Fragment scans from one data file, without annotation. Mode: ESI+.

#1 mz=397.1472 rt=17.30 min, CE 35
{"mz_array": [221.079, 221.115, 222.119, 244.980, 262.990, 266.107, 271.154, 308.091, 308.132, 333.137, 335.089, 340.077, 356.071, 357.077, 375.087, 379.079, 379.136, 379.173],
 "intensity_array": [111, 999, 68, 69, 52, 175, 75, 61, 81, 108, 155, 45, 75, 64, 101, 125, 84, 76]}

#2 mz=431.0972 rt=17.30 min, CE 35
{"mz_array": [255.053, 255.984],
 "intensity_array": [999, 26]}

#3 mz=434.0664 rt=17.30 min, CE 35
{"mz_array": [201.956, 229.951, 257.080, 258.111, 259.095, 278.024, 286.065, 302.060, 307.026, 318.055, 319.060, 331.063, 344.070, 347.058, 350.045, 390.076, 391.079, 394.034],
 "intensity_array": [192, 161, 128, 135, 265, 296, 135, 255, 142, 914, 172, 116, 381, 588, 214, 943, 132, 999]}

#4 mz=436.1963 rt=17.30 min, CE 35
{"mz_array": [183.074, 183.084, 242.160, 259.101, 260.079, 261.157, 261.175, 284.152, 284.173, 302.162, 302.184, 325.153, 325.177, 326.181, 400.156, 400.190, 418.165, 418.201],
 "intensity_array": [138, 372, 90, 175, 94, 490, 999, 94, 191, 187, 348, 338, 603, 92, 195, 347, 244, 399]}

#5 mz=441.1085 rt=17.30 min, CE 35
{"mz_array": [187.111, 241.191, 246.149, 264.159, 265.087, 265.106, 265.141, 265.162, 310.085, 315.179, 350.117, 396.086, 400.081, 401.088, 418.091, 419.095, 422.181, 423.129],
 "intensity_array": [55, 89, 95, 324, 98, 145, 205, 68, 82, 77, 56, 107, 999, 419, 420, 46, 96, 68]}

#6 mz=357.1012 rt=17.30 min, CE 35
{"mz_array": [133.101, 151.112, 179.107, 255.069, 273.080, 279.090, 281.138, 299.059, 300.062, 313.111, 314.115, 317.070, 318.073, 331.122, 332.125, 335.080, 348.077, 357.101],
 "intensity_array": [136, 65, 194, 69, 64, 39, 108, 761, 91, 999, 145, 642, 69, 231, 35, 139, 58, 176]}

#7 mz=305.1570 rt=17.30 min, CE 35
{"mz_array": [182.117, 203.070, 225.013, 263.062, 264.005, 265.122, 269.155, 283.085, 283.133, 287.089, 287.127, 287.165, 287.201, 288.070, 288.088, 288.125, 301.143, 305.157],
 "intensity_array": [45, 71, 36, 63, 22, 662, 25, 23, 999, 43, 51, 89, 35, 34, 34, 60, 132, 58]}

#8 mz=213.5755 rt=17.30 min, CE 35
{"mz_array": [172.981, 181.060, 181.070, 185.108, 193.057, 193.068, 195.090, 202.061, 211.066],
 "intensity_array": [25, 32, 35, 30, 92, 89, 23, 999, 47]}

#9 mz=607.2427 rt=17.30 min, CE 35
{"mz_array": [321.100, 357.101, 377.091, 385.117, 403.127, 431.164, 431.210, 437.112, 589.231, 590.235],
 "intensity_array": [21, 32, 41, 59, 126, 48, 35, 50, 999, 185]}

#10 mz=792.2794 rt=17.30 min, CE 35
{"mz_array": [579.237, 580.240, 580.298],
 "intensity_array": [999, 77, 206]}

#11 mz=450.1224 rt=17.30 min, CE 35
{"mz_array": [296.057, 296.079, 297.082, 303.102],
 "intensity_array": [51, 999, 111, 23]}

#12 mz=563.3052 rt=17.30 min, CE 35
{"mz_array": [276.128, 293.134, 294.138, 294.159, 483.142, 484.091, 484.136, 519.276, 519.325, 545.305],
 "intensity_array": [34, 999, 79, 167, 27, 22, 32, 26, 57, 32]}

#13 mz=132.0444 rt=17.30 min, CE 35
{"mz_array": [83.060, 84.044, 85.048, 86.049, 86.060, 86.096, 88.076, 90.055, 91.054, 103.057, 104.050, 105.033, 112.956, 113.107, 113.964, 114.055, 114.091],
 "intensity_array": [23, 390, 999, 44, 119, 663, 21, 158, 87, 90, 775, 60, 105, 25, 234, 193, 131]}

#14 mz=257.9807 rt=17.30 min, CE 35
{"mz_array": [194.019, 195.022, 240.099],
 "intensity_array": [999, 63, 25]}

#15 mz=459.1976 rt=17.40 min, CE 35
{"mz_array": [147.080, 159.117, 187.112, 205.122, 206.126, 283.071, 283.094, 283.165, 284.094, 301.072, 310.086, 343.083, 355.083, 363.144, 381.154, 399.073, 400.081, 436.163],
 "intensity_array": [67, 115, 51, 999, 109, 156, 360, 372, 72, 92, 55, 74, 112, 204, 243, 115, 132, 119]}

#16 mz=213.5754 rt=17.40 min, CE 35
{"mz_array": [193.062, 202.067, 211.073],
 "intensity_array": [73, 999, 246]}

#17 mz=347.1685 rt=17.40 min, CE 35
{"mz_array": [135.117, 153.127, 203.128, 261.080, 279.090, 283.154, 287.001, 287.149, 297.101, 303.090, 305.012, 311.149, 312.152, 318.165, 321.101, 329.069, 329.158, 329.211],
 "intensity_array": [220, 410, 114, 160, 301, 111, 111, 141, 110, 135, 157, 999, 136, 282, 246, 147, 240, 186]}

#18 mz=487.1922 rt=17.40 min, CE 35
{"mz_array": [215.107, 233.117, 234.120, 251.128, 252.131, 261.061, 265.038, 275.128, 283.049, 311.183, 312.122, 329.068, 371.078, 391.139, 399.073, 427.161, 446.030, 468.223],
 "intensity_array": [45, 554, 73, 999, 120, 57, 39, 40, 49, 99, 44, 120, 40, 42, 40, 59, 38, 71]}

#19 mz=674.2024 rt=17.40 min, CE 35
{"mz_array": [318.055, 336.065, 338.096, 339.099, 349.073, 356.107, 382.086, 383.089, 394.035, 400.097, 434.066, 440.128, 452.076, 453.081, 487.089, 499.177, 615.346, 656.191],
 "intensity_array": [83, 99, 999, 147, 255, 96, 951, 117, 134, 93, 345, 603, 639, 98, 109, 149, 88, 260]}

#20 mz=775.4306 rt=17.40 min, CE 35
{"mz_array": [775.429],
 "intensity_array": [999]}

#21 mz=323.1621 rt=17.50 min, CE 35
{"mz_array": [150.094, 168.105, 169.109, 182.111, 183.124, 186.105, 186.116, 200.121, 200.133, 260.135, 278.147, 306.143, 314.143, 314.166, 314.668, 316.140, 316.164, 317.168],
 "intensity_array": [51, 999, 77, 422, 93, 101, 274, 44, 112, 37, 40, 43, 70, 130, 41, 57, 106, 65]}

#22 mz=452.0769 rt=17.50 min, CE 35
{"mz_array": [273.110, 275.147, 275.162, 276.160, 277.052, 277.141, 278.023, 283.049, 332.034, 349.073, 370.083, 371.086, 372.079, 394.034, 425.110, 433.081, 434.065, 435.070],
 "intensity_array": [88, 90, 223, 113, 671, 166, 81, 87, 82, 107, 209, 172, 193, 662, 97, 101, 999, 313]}

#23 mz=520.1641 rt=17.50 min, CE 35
{"mz_array": [325.988, 343.188, 343.998, 344.150, 345.006, 345.096, 345.132, 345.187, 349.900, 367.911, 410.145, 411.148, 422.063, 475.057, 475.088, 503.026, 503.306, 504.310],
 "intensity_array": [54, 68, 202, 46, 85, 22, 22, 35, 26, 29, 363, 41, 65, 26, 33, 27, 999, 64]}

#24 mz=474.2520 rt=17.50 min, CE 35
{"mz_array": [205.122, 297.167, 298.142, 298.171, 299.090, 299.126, 299.185, 371.055, 381.154, 400.058, 416.016, 418.160, 433.154, 434.065, 446.034, 451.165, 456.241, 457.244],
 "intensity_array": [62, 279, 70, 230, 66, 32, 56, 20, 40, 51, 129, 23, 46, 94, 42, 46, 999, 192]}

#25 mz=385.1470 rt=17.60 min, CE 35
{"mz_array": [191.097, 191.108, 199.014, 199.026, 210.110, 210.123, 217.024, 217.037, 325.037, 341.174, 343.021, 343.048, 361.980, 362.009, 367.119, 367.148, 367.319, 367.348],
 "intensity_array": [140, 373, 93, 246, 403, 999, 381, 883, 101, 108, 126, 192, 110, 151, 163, 283, 100, 169]}

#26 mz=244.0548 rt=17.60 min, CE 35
{"mz_array": [133.101, 185.132, 199.071, 199.112, 203.066, 203.107, 217.006, 217.075, 217.122, 220.978, 221.076, 225.127, 226.087, 226.107, 227.059, 227.107, 227.143, 244.055],
 "intensity_array": [78, 91, 88, 74, 283, 102, 192, 129, 129, 105, 999, 87, 81, 89, 231, 140, 120, 230]}

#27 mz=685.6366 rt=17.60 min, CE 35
{"mz_array": [428.250, 455.753, 456.255, 491.272, 519.782, 520.284, 567.996, 568.331, 568.664, 568.998, 587.003, 587.338, 587.671, 611.310, 627.319, 635.858, 636.109, 667.378],
 "intensity_array": [197, 191, 98, 144, 153, 96, 918, 999, 545, 215, 259, 273, 147, 166, 231, 134, 114, 132]}

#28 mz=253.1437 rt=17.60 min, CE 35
{"mz_array": [85.030, 148.116, 151.115, 189.122, 189.133, 193.117, 193.128, 207.132, 207.144, 211.138, 211.151, 217.115, 235.125, 235.140, 236.129, 236.144, 242.054, 242.070],
 "intensity_array": [82, 168, 47, 54, 64, 91, 108, 74, 83, 83, 81, 74, 999, 999, 93, 110, 48, 51]}

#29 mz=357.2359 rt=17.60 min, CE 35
{"mz_array": [133.101, 151.112, 179.107, 281.138, 299.059, 313.111, 317.069, 340.209, 340.711, 341.212, 348.722, 349.224],
 "intensity_array": [53, 35, 90, 84, 72, 83, 55, 808, 354, 120, 999, 246]}

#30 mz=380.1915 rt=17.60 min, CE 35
{"mz_array": [123.119, 151.114, 169.116, 194.089, 194.101, 205.089, 311.080, 321.041, 321.065, 329.091, 339.077, 351.054, 352.034, 352.062, 353.065, 353.092, 363.026, 363.055],
 "intensity_array": [286, 879, 599, 415, 999, 129, 150, 166, 293, 119, 168, 166, 124, 225, 439, 672, 520, 846]}

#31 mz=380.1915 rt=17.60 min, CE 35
{"mz_array": [109.103, 113.061, 123.118, 133.103, 151.114, 152.118, 170.129, 305.101, 305.138, 306.118, 306.141, 327.154, 343.201, 345.139, 345.166, 361.185, 361.213, 362.216],
 "intensity_array": [99, 62, 205, 64, 690, 60, 82, 51, 999, 71, 137, 49, 46, 70, 116, 46, 68, 41]}

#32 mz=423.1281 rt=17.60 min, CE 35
{"mz_array": [205.086, 223.096, 247.052, 247.094, 247.131, 248.055, 265.107, 291.170, 316.807, 334.818, 377.123, 381.118, 395.134, 404.111, 404.163, 405.117, 405.191, 406.122],
 "intensity_array": [112, 410, 999, 671, 316, 115, 741, 123, 93, 69, 114, 121, 86, 89, 151, 638, 73, 95]}

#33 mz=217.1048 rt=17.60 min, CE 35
{"mz_array": [171.085, 171.121, 176.977, 189.085, 189.096, 189.133, 189.998, 190.009, 194.033, 194.044, 194.978, 194.988, 199.105, 199.118, 199.982, 199.994, 208.008, 208.020],
 "intensity_array": [79, 84, 999, 93, 109, 90, 201, 217, 105, 106, 111, 113, 131, 149, 186, 197, 205, 225]}

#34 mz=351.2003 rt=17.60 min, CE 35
{"mz_array": [133.086, 144.077, 166.090, 177.112, 188.103, 199.021, 210.116, 221.139, 232.129, 254.143, 291.087, 292.090, 300.133, 307.174, 320.164, 328.146, 329.187, 329.689],
 "intensity_array": [525, 266, 391, 286, 760, 102, 999, 128, 650, 342, 176, 133, 125, 175, 121, 112, 340, 98]}

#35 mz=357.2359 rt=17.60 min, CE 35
{"mz_array": [133.101, 179.107, 281.139, 299.059, 313.111, 317.070, 340.209, 340.711, 341.212, 348.722, 349.224],
 "intensity_array": [24, 42, 37, 41, 53, 36, 831, 277, 122, 999, 346]}

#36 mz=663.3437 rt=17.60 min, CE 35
{"mz_array": [207.122, 235.117, 279.144, 295.175, 323.170, 339.201, 367.196, 411.222, 455.248, 487.048, 499.275, 543.300, 561.311, 605.276, 605.337, 606.279, 617.338, 618.340],
 "intensity_array": [82, 374, 298, 66, 428, 70, 341, 219, 161, 89, 98, 96, 317, 660, 86, 119, 999, 99]}

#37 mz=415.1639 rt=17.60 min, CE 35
{"mz_array": [153.025, 171.036, 209.040, 209.053, 228.054, 228.068, 245.060, 246.063, 246.079, 263.087, 264.091, 268.074, 268.093, 282.063, 397.168, 398.138, 398.171],
 "intensity_array": [22, 25, 39, 90, 34, 73, 999, 31, 147, 269, 25, 22, 45, 32, 137, 39, 65]}

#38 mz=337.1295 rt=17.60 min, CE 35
{"mz_array": [114.066, 115.069, 168.102, 177.127, 224.071, 277.052, 278.060, 279.063, 279.090, 297.100, 301.144, 315.075, 318.172, 319.059, 319.118, 319.152, 319.225, 320.071],
 "intensity_array": [999, 28, 96, 26, 61, 54, 58, 132, 36, 67, 27, 49, 74, 71, 28, 183, 41, 45]}

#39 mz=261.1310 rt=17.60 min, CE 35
{"mz_array": [216.107, 216.120, 219.891, 219.905, 220.011, 233.098, 233.113, 237.889, 237.900, 237.916, 239.013, 239.029, 243.093, 243.109, 243.130, 243.146, 249.009, 249.025],
 "intensity_array": [249, 229, 988, 750, 136, 342, 321, 186, 999, 996, 463, 481, 338, 351, 302, 267, 155, 157]}

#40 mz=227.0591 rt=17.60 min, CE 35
{"mz_array": [112.076, 114.066, 117.085, 134.096, 170.097, 181.097, 185.904, 208.043, 208.106, 208.133, 209.048, 209.081, 209.092, 209.118, 209.154, 210.087, 212.094, 227.059],
 "intensity_array": [12, 36, 17, 17, 35, 25, 13, 23, 30, 52, 145, 12, 25, 47, 15, 36, 12, 999]}

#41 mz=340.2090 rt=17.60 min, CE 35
{"mz_array": [89.060, 133.086, 155.099, 177.112, 199.125, 221.138, 243.151, 277.133, 296.045, 296.071, 296.183, 299.057, 317.068, 318.078, 318.196, 322.165, 322.201, 323.099],
 "intensity_array": [132, 671, 286, 795, 999, 774, 345, 419, 528, 161, 140, 228, 471, 159, 242, 170, 179, 610]}

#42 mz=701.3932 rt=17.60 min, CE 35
{"mz_array": [701.393],
 "intensity_array": [999]}

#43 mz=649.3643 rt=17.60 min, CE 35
{"mz_array": [235.118, 265.164, 279.144, 309.191, 323.170, 353.217, 367.196, 397.243, 411.222, 437.112, 455.250, 474.092, 474.173, 547.332, 561.312, 603.358, 605.338, 631.353],
 "intensity_array": [65, 31, 53, 51, 65, 39, 58, 32, 33, 41, 27, 42, 999, 48, 43, 83, 73, 146]}

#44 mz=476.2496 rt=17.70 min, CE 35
{"mz_array": [241.143, 265.107, 283.118, 300.123, 300.217, 301.071, 301.105, 301.139, 301.220, 431.065, 441.139, 458.238, 459.147, 459.280],
 "intensity_array": [105, 74, 25, 51, 999, 21, 150, 50, 125, 26, 33, 53, 30, 98]}

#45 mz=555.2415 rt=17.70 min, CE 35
{"mz_array": [321.009, 379.118, 379.150, 496.265, 497.209, 497.256, 498.214, 498.260],
 "intensity_array": [61, 200, 357, 61, 699, 999, 92, 139]}

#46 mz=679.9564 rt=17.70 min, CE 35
{"mz_array": [274.092, 275.095, 292.103, 366.139, 428.250, 454.155, 567.996, 568.330, 568.664, 568.998, 587.003, 587.337, 587.671, 592.811, 621.322, 657.235, 658.239, 663.343],
 "intensity_array": [999, 119, 423, 103, 130, 109, 625, 610, 282, 118, 185, 204, 87, 69, 120, 666, 190, 121]}

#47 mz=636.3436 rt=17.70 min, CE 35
{"mz_array": [207.127, 279.151, 323.180, 341.191, 385.220, 411.202, 411.237, 455.266, 499.295, 515.327, 517.257, 561.336, 573.279, 574.340, 619.345, 619.395, 620.284, 620.349],
 "intensity_array": [44, 32, 169, 34, 33, 46, 76, 48, 39, 32, 63, 43, 262, 77, 999, 57, 45, 65]}

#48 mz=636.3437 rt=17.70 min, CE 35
{"mz_array": [235.108, 235.123, 279.132, 279.152, 323.156, 323.180, 367.179, 367.209, 411.203, 411.237, 455.266, 517.257, 517.307, 573.279, 573.337, 574.340, 620.284, 620.349],
 "intensity_array": [151, 348, 150, 288, 215, 392, 188, 312, 107, 190, 127, 154, 228, 682, 999, 116, 231, 351]}

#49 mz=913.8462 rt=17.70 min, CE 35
{"mz_array": [703.895, 704.397, 704.897, 771.432, 771.766, 772.100, 772.433, 808.115, 808.447, 808.780, 809.113, 847.141, 847.475, 847.809, 851.991, 880.001, 880.502, 881.004],
 "intensity_array": [791, 621, 273, 724, 999, 709, 289, 345, 702, 676, 397, 277, 450, 390, 201, 470, 497, 236]}

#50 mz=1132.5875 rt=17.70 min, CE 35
{"mz_array": [703.894, 704.396, 913.845, 914.180, 914.514, 914.847, 981.540, 981.873, 982.207, 982.540, 982.874, 983.209, 1035.557, 1035.891, 1036.225, 1036.558, 1036.892, 1037.226],
 "intensity_array": [30, 27, 45, 133, 96, 66, 173, 427, 412, 266, 116, 39, 325, 907, 999, 682, 344, 111]}

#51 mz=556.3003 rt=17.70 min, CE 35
{"mz_array": [173.128, 368.900, 381.029, 386.910, 423.040, 466.868, 469.934, 470.267, 488.786, 496.799, 497.299, 502.957, 503.289, 506.305, 538.755, 539.257, 546.827, 547.327],
 "intensity_array": [39, 112, 307, 195, 57, 27, 999, 424, 41, 34, 114, 32, 27, 102, 86, 80, 46, 82]}

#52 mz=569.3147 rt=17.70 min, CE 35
{"mz_array": [569.314],
 "intensity_array": [999]}

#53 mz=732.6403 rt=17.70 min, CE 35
{"mz_array": [519.783, 567.996, 568.330, 635.608, 635.858, 636.109, 685.637, 685.887, 686.137, 686.387, 686.638, 686.888, 703.896, 704.396, 708.602],
 "intensity_array": [28, 60, 44, 27, 33, 26, 580, 999, 893, 539, 206, 33, 38, 25, 21]}

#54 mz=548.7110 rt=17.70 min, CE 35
{"mz_array": [420.234, 426.249, 426.499, 426.750, 428.250, 440.504, 440.755, 455.753, 456.255, 469.934, 470.268, 491.272, 491.773, 508.037, 508.288, 519.782, 520.284, 520.786],
 "intensity_array": [227, 677, 653, 348, 481, 192, 189, 783, 387, 420, 177, 846, 486, 195, 241, 999, 577, 201]}

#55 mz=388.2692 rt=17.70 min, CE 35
{"mz_array": [131.085, 147.117, 149.132, 163.148, 173.132, 191.143, 199.075, 209.154, 212.134, 308.185, 309.105, 311.185, 329.103, 364.928, 365.091, 371.227, 372.231, 382.939],
 "intensity_array": [111, 55, 210, 209, 369, 173, 55, 271, 55, 84, 181, 56, 91, 111, 138, 999, 140, 111]}

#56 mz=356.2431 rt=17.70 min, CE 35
{"mz_array": [144.104, 149.135, 167.146, 168.150, 177.131, 195.142, 213.141, 213.153, 296.043, 297.062, 297.157, 297.178, 298.160, 298.182, 332.980, 333.005, 334.011, 351.017],
 "intensity_array": [55, 132, 821, 57, 32, 73, 45, 102, 76, 72, 136, 999, 35, 83, 48, 89, 36, 35]}

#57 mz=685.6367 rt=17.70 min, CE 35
{"mz_array": [428.250, 455.753, 456.255, 491.272, 519.782, 567.996, 568.330, 568.664, 568.998, 587.003, 587.337, 587.671, 611.310, 627.320, 635.858, 636.108, 667.377, 667.878],
 "intensity_array": [217, 201, 99, 144, 144, 992, 999, 551, 205, 270, 288, 173, 151, 119, 130, 123, 131, 92]}

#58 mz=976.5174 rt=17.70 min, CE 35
{"mz_array": [913.846, 914.180, 914.514, 914.848, 915.181],
 "intensity_array": [617, 999, 813, 433, 132]}

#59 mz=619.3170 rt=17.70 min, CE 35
{"mz_array": [207.127, 235.108, 235.123, 279.132, 279.151, 323.155, 323.180, 367.179, 367.208, 411.202, 411.237, 455.266, 517.257, 517.307, 561.336, 573.337, 574.282, 574.340],
 "intensity_array": [241, 266, 923, 373, 747, 344, 999, 427, 722, 271, 444, 275, 433, 661, 243, 366, 278, 408]}

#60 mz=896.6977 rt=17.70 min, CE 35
{"mz_array": [274.092, 736.406, 736.656, 736.907, 737.157, 737.408, 776.919, 777.169, 777.420, 777.671, 777.922, 849.693, 849.944, 850.194, 850.444, 850.695, 850.945, 851.489],
 "intensity_array": [92, 220, 410, 329, 196, 93, 307, 556, 654, 405, 231, 356, 788, 999, 783, 430, 178, 110]}

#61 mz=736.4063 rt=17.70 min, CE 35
{"mz_array": [428.250, 567.996, 568.330, 568.664, 568.997, 587.002, 587.337, 587.671, 621.322, 621.825, 685.886, 686.138, 686.388, 686.632, 703.895, 704.397, 704.897, 705.398],
 "intensity_array": [103, 615, 634, 354, 165, 180, 189, 104, 102, 91, 140, 142, 91, 87, 999, 679, 273, 98]}

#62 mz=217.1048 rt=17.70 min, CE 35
{"mz_array": [171.085, 171.121, 175.116, 176.977, 189.096, 189.122, 189.133, 193.021, 194.033, 194.045, 194.977, 194.988, 199.105, 199.117, 199.142, 199.154, 208.008, 208.020],
 "intensity_array": [999, 245, 227, 892, 195, 196, 214, 178, 207, 231, 779, 874, 244, 307, 190, 209, 688, 749]}

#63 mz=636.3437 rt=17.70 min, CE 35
{"mz_array": [207.127, 323.156, 323.180, 341.192, 367.179, 385.220, 411.202, 411.237, 455.266, 499.295, 515.328, 543.324, 561.336, 573.279, 574.283, 574.341, 619.281, 620.284],
 "intensity_array": [63, 142, 261, 47, 52, 47, 70, 115, 69, 55, 47, 50, 61, 165, 78, 113, 999, 113]}

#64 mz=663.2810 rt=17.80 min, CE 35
{"mz_array": [605.303, 605.351, 606.306],
 "intensity_array": [999, 56, 63]}

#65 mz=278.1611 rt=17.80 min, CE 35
{"mz_array": [176.082, 177.085, 247.123],
 "intensity_array": [999, 57, 75]}

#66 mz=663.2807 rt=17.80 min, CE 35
{"mz_array": [605.303, 605.351],
 "intensity_array": [999, 55]}

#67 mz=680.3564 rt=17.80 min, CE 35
{"mz_array": [274.092, 292.103, 366.140, 454.155, 471.076, 567.995, 568.330, 568.664, 587.003, 587.339, 587.668, 617.339, 621.323, 621.824, 657.234, 658.236, 662.454, 663.343],
 "intensity_array": [999, 430, 109, 132, 106, 799, 578, 272, 270, 129, 122, 158, 129, 111, 765, 224, 131, 438]}

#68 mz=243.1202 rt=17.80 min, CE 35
{"mz_array": [108.044, 114.066, 133.101, 164.070, 168.057, 169.122, 185.115, 186.068, 188.065, 197.133, 215.107, 215.118, 219.967, 224.103, 225.112, 225.127, 226.089, 226.107],
 "intensity_array": [23, 60, 22, 999, 29, 21, 95, 42, 21, 149, 22, 21, 49, 102, 35, 50, 34, 22]}

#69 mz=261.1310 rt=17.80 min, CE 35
{"mz_array": [137.060, 151.075, 159.117, 215.107, 219.898, 220.018, 229.086, 233.106, 235.101, 237.908, 239.021, 239.059, 239.095, 243.065, 243.101, 243.138, 250.060, 255.919],
 "intensity_array": [382, 100, 220, 81, 638, 67, 61, 231, 61, 999, 375, 66, 73, 67, 407, 239, 74, 87]}

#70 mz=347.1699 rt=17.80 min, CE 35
{"mz_array": [135.117, 153.127, 185.117, 186.091, 203.128, 204.102, 269.174, 275.057, 283.154, 287.148, 288.123, 293.138, 304.075, 305.011, 311.148, 329.158, 329.173, 329.209],
 "intensity_array": [260, 449, 161, 393, 382, 176, 171, 339, 192, 360, 796, 149, 357, 303, 999, 289, 410, 192]}

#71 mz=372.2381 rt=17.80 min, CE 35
{"mz_array": [133.103, 147.119, 149.099, 149.135, 157.104, 165.130, 175.115, 194.130, 211.125, 211.138, 233.159, 277.132, 277.151, 295.141, 296.145, 296.166, 312.006, 330.017],
 "intensity_array": [100, 636, 82, 74, 120, 114, 475, 148, 120, 281, 116, 77, 156, 999, 99, 193, 68, 70]}

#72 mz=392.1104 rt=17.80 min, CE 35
{"mz_array": [157.065, 159.029, 170.073, 171.081, 172.089, 198.068, 215.102, 216.078, 217.047, 217.083, 312.121, 320.831, 369.065, 370.066, 373.123, 374.102, 374.126, 387.076],
 "intensity_array": [47, 72, 41, 999, 63, 158, 41, 594, 33, 55, 32, 32, 213, 37, 121, 86, 63, 30]}

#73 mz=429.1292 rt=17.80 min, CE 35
{"mz_array": [236.096, 253.051, 253.979, 254.010],
 "intensity_array": [76, 999, 30, 27]}

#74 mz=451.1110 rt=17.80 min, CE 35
{"mz_array": [274.993, 275.970, 275.975],
 "intensity_array": [999, 30, 29]}
